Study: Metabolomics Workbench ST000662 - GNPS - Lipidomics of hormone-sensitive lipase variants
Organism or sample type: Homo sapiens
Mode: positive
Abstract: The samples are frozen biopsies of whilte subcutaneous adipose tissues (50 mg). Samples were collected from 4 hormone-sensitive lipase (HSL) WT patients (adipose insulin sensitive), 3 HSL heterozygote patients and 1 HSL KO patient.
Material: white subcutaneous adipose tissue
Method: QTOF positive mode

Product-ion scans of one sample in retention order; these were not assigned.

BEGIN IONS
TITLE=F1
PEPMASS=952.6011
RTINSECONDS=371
184.0731 10
758.5687 100
952.5961 22
END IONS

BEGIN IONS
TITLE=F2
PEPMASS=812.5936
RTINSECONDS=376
184.0733 11
185.0759 3
186.0787 2
187.0802 1
203.1800 1
207.9971 1
341.3042 4
374.2692 1
579.5355 1
580.5466 1
612.5401 1
617.1723 1
618.1793 1
627.5325 43
627.5947 1
629.4874 2
753.4797 8
754.5772 4
795.5734 1
810.5923 1
812.5965 100
END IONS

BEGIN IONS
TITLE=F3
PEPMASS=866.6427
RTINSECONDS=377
184.0735 12
606.5522 1
681.5807 1
808.5840 100
866.6392 21
END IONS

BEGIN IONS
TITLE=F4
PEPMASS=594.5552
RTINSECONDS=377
59.0646 26
59.0772 4
69.0678 1
109.1004 1
123.1155 2
151.1483 2
165.0863 1
235.2444 2
250.2526 1
253.2527 3
262.2543 1
275.2012 1
295.2625 1
354.2598 1
518.4839 1
518.5086 4
527.4698 1
536.4935 3
541.5108 3
559.5072 15
559.5343 2
576.5629 2
577.4625 4
577.5150 3
579.5369 26
592.6448 1
594.5544 100
END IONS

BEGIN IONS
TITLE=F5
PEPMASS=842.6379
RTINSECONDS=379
184.0739 14
579.5328 1
657.5705 4
784.5849 100
842.6367 17
END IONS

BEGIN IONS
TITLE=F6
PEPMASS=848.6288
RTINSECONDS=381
59.0625 1
184.0716 15
339.2881 3
341.3043 2
352.2872 3
462.3388 3
493.3801 1
521.3997 2
531.3687 4
549.3713 7
549.4941 2
551.3859 4
573.4893 2
575.4996 4
601.5262 5
603.5391 1
605.4756 2
605.5021 1
605.5469 99
605.5862 2
624.4900 1
625.5125 1
649.5134 8
665.4491 2
731.6026 2
745.4664 1
788.4780 5
789.4602 5
789.4825 9
790.5736 74
795.5991 3
795.6320 1
813.6182 9
831.6140 2
831.6449 3
848.6324 100
END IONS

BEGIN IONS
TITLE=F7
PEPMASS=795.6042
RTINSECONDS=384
146.9821 1
184.0734 15
185.0761 2
186.0784 1
468.3761 1
502.3224 1
504.3300 1
579.5340 12
590.5263 1
605.5477 4
606.5516 27
611.5046 1
612.5055 3
654.5475 2
700.2634 1
736.4893 3
736.5713 1
737.5757 4
760.5844 1
766.5822 1
772.5744 1
778.5662 4
784.5921 1
793.1039 1
795.6000 100
END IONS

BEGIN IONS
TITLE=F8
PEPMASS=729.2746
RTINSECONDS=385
184.0727 100
549.5301 4
563.4969 22
588.4966 36
588.5276 11
603.5359 40
603.5579 11
711.5618 8
711.5844 8
END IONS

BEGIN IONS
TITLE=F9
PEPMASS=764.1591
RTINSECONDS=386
146.9823 6
279.2684 3
559.5089 6
579.5348 100
581.4877 12
705.4830 87
762.1189 2
END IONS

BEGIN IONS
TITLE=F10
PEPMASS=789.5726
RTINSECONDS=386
146.9813 5
184.0729 12
279.2659 2
579.5341 4
584.5148 2
603.5343 13
604.5385 100
605.4918 4
605.5513 3
606.4951 16
606.5527 3
648.5029 7
705.4771 5
729.4832 10
730.4861 90
731.6115 21
746.4809 3
764.5648 2
787.0467 3
END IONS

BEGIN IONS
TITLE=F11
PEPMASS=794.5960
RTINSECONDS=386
184.0732 18
185.0757 4
186.0782 2
589.5159 1
605.5482 8
609.5668 1
611.4976 2
652.5435 1
653.5426 3
735.4965 3
735.5722 2
736.5753 18
777.5585 1
792.0711 1
794.5954 100
END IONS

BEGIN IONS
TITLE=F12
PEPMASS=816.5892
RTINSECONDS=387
184.0732 18
550.3315 1
629.5670 1
630.5593 1
631.5638 39
675.5333 1
757.5129 1
758.5666 9
816.5856 100
END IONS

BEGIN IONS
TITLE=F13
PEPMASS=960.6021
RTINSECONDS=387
184.0732 10
625.5265 2
631.5566 1
766.5740 100
960.6030 20
END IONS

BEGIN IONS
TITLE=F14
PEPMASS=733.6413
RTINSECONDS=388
125.0008 2
184.0738 100
185.0766 26
186.0779 12
715.6005 4
731.2849 1
END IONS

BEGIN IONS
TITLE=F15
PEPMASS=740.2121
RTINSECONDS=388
86.1034 1
125.0002 3
184.0741 38
185.0757 11
186.0780 6
239.2402 1
313.2726 12
330.2798 3
361.2723 2
367.2898 1
411.3615 1
425.2682 2
478.3318 1
535.5123 3
551.4976 5
557.5102 3
597.6072 1
599.5015 100
599.5623 3
681.4865 8
681.5123 5
705.5560 1
736.5647 14
738.1949 5
END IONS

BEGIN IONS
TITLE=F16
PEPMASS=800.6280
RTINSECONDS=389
184.0739 17
740.2208 1
742.5742 100
800.6257 17
END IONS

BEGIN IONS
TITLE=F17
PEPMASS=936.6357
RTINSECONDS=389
184.0734 12
601.5184 1
740.2230 1
742.5739 100
END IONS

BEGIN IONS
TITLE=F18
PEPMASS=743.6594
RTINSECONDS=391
86.0989 3
125.0008 6
166.0635 1
184.0740 95
185.0766 35
480.3447 2
481.3489 3
502.3293 4
503.3320 7
601.5192 8
602.5223 100
741.2205 10
END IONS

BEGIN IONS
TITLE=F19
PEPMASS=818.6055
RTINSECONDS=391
184.0739 22
633.5716 1
760.5841 100
818.6105 52
END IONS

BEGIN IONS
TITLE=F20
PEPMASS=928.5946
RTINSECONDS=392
184.0734 15
734.5669 100
760.5832 5
911.6633 1
928.5961 29
END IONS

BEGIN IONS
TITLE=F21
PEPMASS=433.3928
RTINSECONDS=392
55.0588 1
57.0736 1
57.0857 1
69.0742 1
70.0784 1
71.0893 2
83.0879 1
84.0929 1
85.1043 2
97.1017 1
99.1191 1
111.1192 1
112.1202 1
119.0866 1
120.0887 1
122.0733 1
125.1318 1
126.1383 1
137.0973 3
138.1005 2
141.1644 1
149.0254 4
165.0916 34
166.0950 29
167.0978 11
195.0376 1
275.1614 1
289.1805 1
319.1908 1
391.3445 1
403.7689 1
433.3940 100
END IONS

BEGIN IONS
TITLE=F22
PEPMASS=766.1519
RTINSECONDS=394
125.0006 3
184.0736 72
339.2895 3
341.3043 3
496.3370 2
526.3262 2
577.5141 3
581.5392 4
625.5183 100
707.4948 8
760.5799 12
764.1439 2
END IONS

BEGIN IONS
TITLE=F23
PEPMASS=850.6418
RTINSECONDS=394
184.0740 29
185.0751 1
361.2784 1
505.3888 2
523.4020 1
531.3679 1
551.3899 20
577.5151 1
603.5295 12
625.5148 4
651.5437 1
707.5051 2
763.5975 2
766.5590 2
766.5844 2
768.4863 1
782.5699 5
790.6143 2
792.5865 100
797.6254 2
815.6288 3
833.6161 2
833.6417 1
833.6752 1
847.9669 1
END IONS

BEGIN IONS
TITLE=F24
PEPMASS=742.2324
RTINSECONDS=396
125.0006 2
184.0739 100
480.3445 2
502.3301 4
601.5192 49
740.2181 4
END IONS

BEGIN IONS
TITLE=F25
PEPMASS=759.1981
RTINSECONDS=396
125.0000 2
184.0734 100
185.0762 20
186.0776 5
337.2756 2
338.2741 1
701.5288 3
741.6136 2
757.1697 1
757.2158 2
END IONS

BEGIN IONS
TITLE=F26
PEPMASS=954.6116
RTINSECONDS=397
184.0736 11
760.5861 100
954.6147 24
END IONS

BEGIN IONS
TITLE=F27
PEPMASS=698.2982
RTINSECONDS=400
71.0870 2
123.1186 4
151.0747 4
229.2166 7
257.2120 14
285.2449 34
313.2742 22
335.2581 13
364.2547 11
495.4286 10
521.1357 37
574.5609 6
594.1705 25
638.1547 100
656.1656 49
END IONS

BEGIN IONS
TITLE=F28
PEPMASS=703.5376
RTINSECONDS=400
184.0734 16
266.2812 1
267.2862 1
280.2733 1
337.2752 5
338.2764 12
339.2803 11
340.2837 6
364.2599 3
365.2644 5
366.2682 5
367.2693 2
462.2889 1
560.5110 1
561.5178 2
562.5233 17
685.5342 1
703.5441 100
END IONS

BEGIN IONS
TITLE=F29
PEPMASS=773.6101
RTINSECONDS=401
164.0089 1
184.0736 17
185.0766 5
186.0783 3
464.2300 1
610.5268 1
632.5084 4
650.5168 1
729.4830 1
730.4854 11
770.6004 1
773.6085 100
END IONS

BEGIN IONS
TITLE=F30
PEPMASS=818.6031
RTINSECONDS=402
184.0734 27
760.5836 100
818.6057 85
END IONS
